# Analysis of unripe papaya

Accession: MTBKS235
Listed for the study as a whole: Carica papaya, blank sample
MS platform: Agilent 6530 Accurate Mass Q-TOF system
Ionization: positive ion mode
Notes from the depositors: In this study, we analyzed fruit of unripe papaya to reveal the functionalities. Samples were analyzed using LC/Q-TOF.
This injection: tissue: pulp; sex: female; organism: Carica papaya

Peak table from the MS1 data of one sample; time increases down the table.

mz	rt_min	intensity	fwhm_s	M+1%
164.062	2.01	3.1e3	5	-
145.141	2.01	2.7e3	3	-
206.099	2.01	2.4e3	3	-
353.149	2.01	2.2e3	3	-
81.029	2.01	2.2e3	4	-
301.131	2.01	1.6e3	1	-
57.030	2.01	1.6e3	2	-
281.067	2.02	5.8e3	3	-
684.253	2.02	4.1e3	4	36
777.751	2.02	2.6e3	4	66
713.198	2.02	2.4e3	5	-
505.186	2.02	2.2e3	3	-
443.123	2.02	1.7e3	4	-
533.654	2.02	3.2e3	7	-
807.179	2.02	2.0e3	9	-
262.094	2.02	1.8e3	2	-
151.037	2.02	1.7e3	3	-
365.105	2.03	5.7e3	5	-
362.147	2.03	5.7e3	6	-
181.086	2.03	5.3e3	3	-
370.080	2.03	4.9e3	4	-
355.109	2.03	4.5e3	4	35
146.053	2.03	4.2e3	7	-
367.168	2.03	3.6e3	5	-
55.017	2.03	2.2e3	6	-
139.153	2.03	1.8e3	3	-
519.176	2.03	4.1e3	4	-
187.098	2.03	1.7e3	4	-
218.101	2.03	4.7e3	4	-
164.067	2.03	2.5e3	2	-
55.020	2.03	2.0e3	2	-
439.156	2.03	1.7e3	15	-
189.086	2.03	1.6e3	3	-
199.098	2.04	2.9e3	3	-
118.084	2.04	1.6e3	3	-
144.065	2.05	4.2e3	7	-
98.985	2.05	1.6e3	4	-
261.064	2.05	5.6e3	2	-
325.038	2.05	4.0e3	5	-
115.039	2.05	5.4e3	5	-
348.070	2.05	5.4e3	7	-
370.083	2.05	4.5e3	5	-
458.183	2.05	2.5e3	4	23
289.557	2.05	2.1e3	10	-
364.112	2.06	1.9e3	6	-
129.100	2.06	5.7e3	1	-
323.142	2.06	3.4e3	4	-
707.206	2.07	2.4e3	10	55
739.158	2.07	2.3e3	9	-
363.114	2.07	4.9e3	5	30
561.043	2.07	2.2e3	6	-
577.104	2.07	1.9e3	10	30
428.090	2.08	3.0e3	3	-
275.155	2.08	2.7e3	4	-
140.062	2.08	2.5e3	1	-
463.067	2.08	5.8e3	9	-
371.098	2.08	3.7e3	8	-
495.016	2.08	3.2e3	7	-
379.094	2.08	2.4e3	5	38
462.076	2.08	2.3e3	4	-
208.036	2.08	2.2e3	4	-
322.127	2.08	2.1e3	2	-
115.087	2.08	1.9e3	4	-
410.049	2.08	1.8e3	6	-
349.209	2.08	5.1e3	3	20
157.095	2.08	2.7e3	5	-
446.099	2.08	2.7e3	4	-
295.010	2.08	2.3e3	4	-
158.082	2.08	2.2e3	5	-
199.024	2.09	2.6e3	3	-
114.054	2.09	2.0e3	11	-
484.171	2.09	1.6e3	4	-
415.052	2.09	5.5e3	6	-
349.206	2.09	4.6e3	3	22
414.047	2.09	4.5e3	8	-
216.979	2.09	2.2e3	5	-
322.122	2.09	2.0e3	3	-
234.991	2.10	3.0e3	7	-
263.066	2.10	2.7e3	4	-
264.089	2.10	2.1e3	1	-
464.069	2.10	1.9e3	6	-
465.064	2.10	1.8e3	7	-
184.065	2.10	3.7e3	1	-
158.079	2.10	2.3e3	3	-
268.118	2.10	2.0e3	6	-
298.133	2.10	1.9e3	4	-
180.191	2.10	1.8e3	2	-
307.139	2.10	5.0e3	2	-
290.577	2.10	3.6e3	8	-
383.097	2.10	3.4e3	2	29
275.159	2.10	3.1e3	4	-
208.032	2.10	2.9e3	4	-
371.103	2.10	2.7e3	3	42
263.063	2.11	3.0e3	3	-
213.066	2.11	1.8e3	4	-
155.019	2.11	3.8e3	5	-
162.110	2.11	3.0e3	2	-
186.968	2.11	2.1e3	5	-
209.128	2.11	1.8e3	6	-
599.277	2.11	1.7e3	4	-
497.047	2.12	2.9e3	2	-
200.544	2.12	2.4e3	6	-
324.014	2.12	2.2e3	7	-
275.995	2.12	1.9e3	4	-
410.053	2.12	1.9e3	4	-
425.173	2.12	3.7e3	7	-
256.080	2.12	3.1e3	3	-
330.137	2.12	2.2e3	5	-
484.177	2.12	1.8e3	5	-
513.026	2.12	3.1e3	10	-
109.028	2.12	1.8e3	3	-
464.065	2.12	1.6e3	5	-
134.072	2.13	4.5e3	3	-
205.083	2.13	3.3e3	2	-
191.039	2.13	3.3e3	4	-
219.093	2.13	2.1e3	5	-
113.963	2.13	2.0e3	3	-
242.087	2.13	3.7e3	3	-
271.085	2.13	2.0e3	4	-
117.065	2.13	1.8e3	2	-
206.099	2.13	1.7e3	3	-
189.037	2.14	2.2e3	2	-
413.107	2.14	1.6e3	5	-
445.084	2.15	1.8e3	9	-
398.991	2.15	1.6e3	5	-
301.143	2.15	5.0e3	1	-
330.141	2.15	2.3e3	1	-
206.102	2.15	1.9e3	2	-
482.137	2.15	1.6e3	6	-
115.041	2.15	3.6e3	6	-
415.056	2.15	3.4e3	3	-
483.073	2.15	2.4e3	11	-
73.029	2.15	2.1e3	15	-
238.039	2.15	1.7e3	7	-
314.112	2.15	1.6e3	1	-
139.057	2.16	3.4e3	1	-
184.061	2.16	3.0e3	6	-
155.021	2.16	3.0e3	1	-
189.041	2.16	2.7e3	1	-
289.135	2.16	2.7e3	3	-
186.968	2.16	1.7e3	6	-
193.064	2.16	4.7e3	5	-
497.054	2.16	3.1e3	6	-
236.113	2.16	2.8e3	4	-
265.108	2.16	2.5e3	4	-
122.538	2.16	1.7e3	3	-
151.078	2.16	1.6e3	3	-
191.041	2.17	2.7e3	6	-
181.091	2.17	2.1e3	2	-
162.074	2.17	1.8e3	2	-
216.983	2.17	1.7e3	1	-
168.058	2.17	1.7e3	3	-
266.256	2.17	1.7e3	1	-
146.056	2.17	1.7e3	3	-
224.076	2.17	3.2e3	2	-
118.122	2.17	2.7e3	4	-
186.076	2.17	3.0e3	4	-
128.041	2.17	1.7e3	5	-
263.015	2.18	3.5e3	4	-
207.056	2.18	2.3e3	6	-
298.137	2.18	2.1e3	2	-
178.106	2.18	1.7e3	3	-
291.116	2.18	2.4e3	3	-
301.011	2.19	4.3e3	5	-
260.109	2.19	2.8e3	2	-
160.097	2.19	2.3e3	6	-
207.053	2.19	2.2e3	6	-
205.044	2.19	1.9e3	5	-
151.034	2.19	2.1e3	4	-
199.024	2.19	1.8e3	2	-
273.087	2.20	4.7e3	2	-
332.962	2.20	3.1e3	3	-
251.045	2.20	1.7e3	7	-
128.069	2.20	3.2e3	4	-
421.144	2.20	2.1e3	3	-
275.998	2.20	1.8e3	3	-
292.105	2.21	2.4e3	6	-
155.020	2.21	2.3e3	5	-
233.047	2.21	1.7e3	5	-
178.108	2.21	1.7e3	1	-
367.170	2.21	3.2e3	5	-
205.115	2.21	2.2e3	4	-
181.088	2.21	1.9e3	3	-
168.054	2.21	1.8e3	3	-
158.970	2.22	3.5e3	2	-
234.991	2.22	2.1e3	2	25
351.176	2.22	4.0e3	8	-
110.011	2.22	3.5e3	7	-
143.026	2.22	3.4e3	6	-
220.083	2.22	2.4e3	2	-
124.029	2.22	1.9e3	4	-
132.103	2.22	2.6e3	3	-
141.959	2.23	5.6e3	8	14
186.078	2.24	2.6e3	3	-
97.970	2.24	2.0e3	6	-
146.053	2.24	1.9e3	2	-
151.037	2.24	1.8e3	3	-
325.119	2.24	2.5e3	5	-
158.003	2.24	1.9e3	6	-
211.077	2.25	1.7e3	3	-
